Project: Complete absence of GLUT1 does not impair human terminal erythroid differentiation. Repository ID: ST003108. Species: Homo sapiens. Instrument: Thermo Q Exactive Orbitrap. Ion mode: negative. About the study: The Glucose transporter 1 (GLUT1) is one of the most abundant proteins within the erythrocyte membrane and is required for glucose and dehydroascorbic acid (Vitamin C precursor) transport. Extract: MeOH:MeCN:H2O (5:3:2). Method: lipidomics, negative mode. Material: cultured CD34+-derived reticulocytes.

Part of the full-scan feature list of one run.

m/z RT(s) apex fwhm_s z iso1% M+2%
696.374 140 6.0e4 4 1 46 -
447.312 140 3.9e4 2 - - -
708.409 140 3.4e4 2 - - -
369.312 140 3.2e4 2 - - -
353.306 140 1.9e4 3 - - -
694.358 140 1.9e4 3 - - -
712.368 140 1.9e4 2 - - -
748.438 140 1.8e4 2 - - -
634.323 140 1.4e4 4 - - -
457.365 141 2.0e5 2 1 27 -
755.438 141 6.5e4 2 1 60 -
726.384 141 2.5e4 2 - - -
685.396 141 2.5e4 3 - - -
661.347 141 1.9e4 4 - - -
165.836 141 1.2e4 2 - - -
502.294 141 6.2e4 7 - - -
523.343 141 3.2e4 2 - - -
402.359 141 2.7e4 2 - - -
203.999 141 1.5e4 3 - - -
236.140 141 1.4e4 6 - - -
251.201 142 7.3e4 4 - - -
444.406 142 6.4e4 3 - - -
785.410 142 3.1e4 2 - - -
724.405 142 2.2e4 4 - - -
664.347 142 2.1e4 3 - - -
154.050 142 1.5e4 5 - - -
557.321 142 2.0e5 3 1 26 -
540.330 142 1.3e5 3 - - -
530.302 142 1.0e5 2 - - -
353.216 142 8.8e4 3 - - -
710.389 142 8.7e4 3 1 37 -
638.368 142 7.9e4 4 1 31 -
520.386 142 7.2e4 3 - - -
678.363 142 6.8e4 3 1 33 -
622.372 142 5.4e4 3 - - -
670.396 142 5.0e4 2 - - -
484.364 142 4.1e4 2 - - -
409.236 142 3.0e4 2 - - -
606.342 142 2.9e4 3 - - -
532.301 142 2.3e4 4 - - -
889.565 142 2.1e4 7 - - -
411.312 142 1.6e4 8 - - -
255.219 142 1.4e4 5 - - -
251.129 142 1.4e4 4 - - -
640.265 143 1.3e5 2 1 39 -
652.383 143 1.2e5 4 1 31 -
736.442 143 8.7e4 3 1 42 -
669.401 143 8.6e4 3 - - -
301.166 143 7.4e4 2 - - -
559.258 143 6.8e4 2 - - -
369.301 143 4.1e4 4 - - -
237.113 143 2.1e4 6 - - -
694.394 143 1.8e4 7 - - -
1077.618 143 1.5e4 3 - - -
149.060 143 1.4e4 7 - - -
239.201 143 1.9e5 4 1 15 -
729.384 143 1.3e5 3 - - -
636.388 143 1.3e5 3 - - -
610.336 143 7.7e4 3 - - -
847.394 143 7.2e4 3 1 54 -
771.444 143 5.2e4 2 - - -
803.438 143 4.4e4 3 - - -
723.390 143 3.7e4 2 - - -
546.281 143 3.2e4 4 - - -
626.331 143 2.7e4 3 - - -
1107.628 143 1.8e4 3 - - -
210.113 143 1.3e4 6 - - -
608.321 144 1.9e5 3 1 28 -
538.315 144 1.5e5 3 - - -
568.326 144 1.4e5 3 - - -
475.321 144 1.2e5 3 - - -
536.299 144 6.9e4 3 - - -
681.325 144 5.4e4 2 - - -
585.364 144 4.5e4 3 - - -
738.420 144 4.1e4 3 - - -
720.409 144 1.9e4 5 - - -
231.135 144 1.8e4 60 - - -
327.290 144 1.7e4 3 - - -
243.124 144 1.7e4 33 - - -
150.001 144 1.7e4 11 - - -
241.144 144 1.6e4 11 - - -
301.217 145 8.9e4 2 - - -
397.224 145 6.9e4 4 - - -
712.442 145 5.8e4 3 - - -
697.357 145 4.8e4 3 - - -
668.379 145 4.1e4 4 - - -
666.399 145 3.3e4 6 - - -
706.394 145 3.3e4 7 - - -
555.290 145 3.3e4 5 - - -
258.901 145 3.0e4 32 - - -
662.403 145 2.5e4 3 - - -
648.388 145 2.2e4 4 - - -
632.357 145 2.0e4 5 - - -
690.435 145 1.9e4 4 - - -
891.580 145 1.9e4 6 - - -
257.139 145 1.7e4 15 - - -
155.107 145 1.5e4 10 - - -
185.910 145 1.4e4 17 - - -
594.342 145 1.2e5 3 - - -
309.205 145 8.1e4 2 - - -
680.378 145 4.8e4 4 - - -
546.401 145 2.9e4 2 - - -
561.320 145 2.8e4 3 - - -
748.441 145 2.2e4 2 - - -
213.113 145 1.9e4 54 - - -
248.140 145 1.4e4 6 - - -
736.419 146 9.1e4 4 1 41 -
403.180 146 7.6e4 2 - - -
662.367 146 6.4e4 6 - - -
385.169 146 4.7e4 2 - - -
726.457 146 1.3e5 3 1 39 -
365.237 146 6.7e4 2 - - -
443.302 146 4.9e4 8 - - -
718.394 146 4.2e4 6 - - -
433.332 146 4.0e4 4 - - -
634.373 146 3.6e4 7 - - -
439.343 146 2.5e4 5 - - -
620.357 146 1.7e4 3 - - -
610.373 147 1.8e5 2 1 31 -
608.357 147 1.6e5 3 1 34 -
630.378 147 1.4e5 3 1 33 -
419.280 147 8.1e4 3 - - -
481.332 147 7.3e4 2 - - -
680.414 147 6.0e4 4 1 35 -
696.410 147 5.4e4 2 - - -
648.352 147 5.2e4 4 - - -
511.304 147 4.6e4 2 - - -
197.118 147 2.1e4 62 - - -
156.066 147 1.5e4 2 - - -
283.192 147 1.4e4 4 - - -
725.389 147 4.5e4 3 - - -
599.380 147 2.4e4 5 - - -
154.050 147 1.6e4 6 - - -
506.289 148 1.7e5 2 - - -
576.331 148 1.3e5 3 1 28 -
664.420 148 1.2e5 3 1 34 -
714.470 148 1.2e5 2 1 48 -
651.474 148 8.2e4 2 - - -
421.296 148 7.6e4 2 - - -
191.107 148 6.5e4 3 - - -
811.457 148 5.2e4 3 - - -
694.395 148 3.9e4 2 - - -
249.186 148 3.9e4 2 - - -
710.425 148 3.7e4 3 - - -
771.443 148 3.4e4 3 - - -
241.056 148 3.2e4 11 - - -
265.217 148 3.1e4 4 - - -
464.314 148 3.1e4 4 - - -
663.370 148 2.4e4 4 - - -
738.495 148 2.4e4 3 - - -
192.114 148 2.0e4 3 - - -
764.472 148 2.0e4 5 - - -
543.238 148 2.0e5 2 1 36 -
313.217 148 1.9e5 5 1 23 -
831.400 148 1.6e5 3 1 55 -
619.189 148 1.5e5 2 1 49 -
519.227 148 1.4e5 2 1 41 -
707.394 148 5.9e4 3 - - -
624.389 148 5.2e4 2 - - -
466.330 148 4.8e4 2 - - -
493.353 148 4.1e4 3 - - -
168.066 148 2.3e4 61 - - -
127.050 148 1.8e4 56 - - -
578.347 149 1.8e5 3 1 35 -
437.267 149 1.4e5 3 1 21 -
773.485 149 1.3e5 3 1 52 -
755.449 149 9.4e4 3 1 48 -
571.336 149 2.3e4 4 - - -
597.343 149 2.0e4 2 - - -
550.351 149 1.8e4 5 - - -
447.064 150 1.3e5 3 1 35 -
494.325 150 1.2e5 5 1 21 -
566.347 150 8.3e4 3 - - -
694.430 150 8.0e4 3 1 37 -
327.254 150 7.8e4 4 - - -
225.007 150 6.6e4 4 - - -
822.551 150 4.8e4 4 - - -
664.384 150 4.7e4 9 1 37 -
622.373 150 4.3e4 4 - - -
673.395 150 4.1e4 2 1 46 -
406.273 150 2.9e4 18 - - -
613.394 150 2.9e4 4 - - -
602.347 150 1.9e4 3 - - -
536.337 150 1.8e4 2 - - -
457.317 150 1.4e5 3 1 30 -
397.223 150 7.3e4 2 - - -
311.259 150 4.3e4 5 - - -
335.221 150 3.7e4 4 - - -
383.317 150 3.5e4 3 - - -
650.405 150 2.8e4 2 - - -
746.425 150 2.4e4 6 - - -
704.450 150 2.1e4 2 - - -
170.832 150 1.9e4 10 - - -
688.383 150 1.8e4 3 - - -
299.026 150 1.7e4 7 - - -
638.404 150 1.6e5 3 1 41 -
419.257 150 1.1e5 2 1 23 -
438.300 150 1.1e5 2 1 25 -
481.300 150 6.5e4 6 1 34 -
534.320 150 5.7e4 3 - - -
